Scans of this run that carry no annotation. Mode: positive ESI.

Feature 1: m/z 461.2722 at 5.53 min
91.0576	1
119.0857	12
120.0888	1
135.0803	1
287.1453	3
313.2000	1
340.7961	1
345.1863	1
359.0273	3
371.2408	2
389.2502	4
403.2283	3
461.2704	100

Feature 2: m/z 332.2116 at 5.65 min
98.9846	31
210.0562	10
228.0668	6
260.8750	7
268.2634	13
269.2668	29
270.2698	100
271.2731	11
304.8643	7
332.2123	85

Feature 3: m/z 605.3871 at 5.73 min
142.8207	1
164.8785	1
309.1372	1
357.8430	1
605.3887	100

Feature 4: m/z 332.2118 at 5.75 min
98.9846	29
210.0562	10
228.0670	6
260.8749	7
268.2634	13
269.2670	26
270.2699	100
271.2730	10
304.8649	7
332.2124	81

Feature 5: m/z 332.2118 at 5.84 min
98.9846	31
176.9890	3
210.0566	10
228.0665	7
260.8744	6
268.2635	11
269.2668	29
270.2699	100
271.2729	10
303.8675	3
304.8646	8
332.2124	83

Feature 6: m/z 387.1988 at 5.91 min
59.0499	7
59.0612	40
60.0816	10
149.0231	14
212.9530	8
247.0936	9
256.9424	8
263.0892	9
274.9533	36
287.1465	100
288.1498	9
387.1968	69

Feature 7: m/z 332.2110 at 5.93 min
98.9846	30
210.0561	8
228.0666	6
260.8748	7
268.2635	10
269.2668	27
270.2698	100
271.2730	10
304.8646	8
332.2123	78

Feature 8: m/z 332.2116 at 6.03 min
98.9846	31
210.0563	8
228.0667	6
260.8746	6
268.2635	11
269.2668	29
270.2699	100
271.2725	9
304.8650	8
332.2123	83

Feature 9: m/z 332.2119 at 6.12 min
98.9846	27
210.0561	8
228.0665	5
260.8751	6
268.2635	11
269.2668	28
270.2699	100
271.2730	11
304.8648	7
332.2123	83

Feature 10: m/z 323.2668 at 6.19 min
59.0499	21
66.9686	7
101.0602	6
131.0700	7
232.8353	4
246.9104	7
251.9003	4
256.8790	6
262.2141	100
263.2172	8
264.2306	4
294.8353	30
300.8689	5
323.2669	14

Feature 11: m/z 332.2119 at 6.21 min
98.9846	28
210.0560	9
228.0669	5
260.8750	7
268.2635	11
269.2668	29
270.2700	100
271.2728	10
304.8647	9
332.2124	82

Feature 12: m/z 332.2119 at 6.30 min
98.9846	28
210.0564	9
228.0669	6
260.8752	6
268.2635	12
269.2669	28
270.2700	100
271.2732	9
304.8648	7
332.2124	78

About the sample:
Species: Bathymodiolus brooksi
Acquired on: Q Exactive
Preparation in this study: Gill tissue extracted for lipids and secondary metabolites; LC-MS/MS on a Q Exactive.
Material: gill tissue
Title: Bathymodiolus comp
Accession: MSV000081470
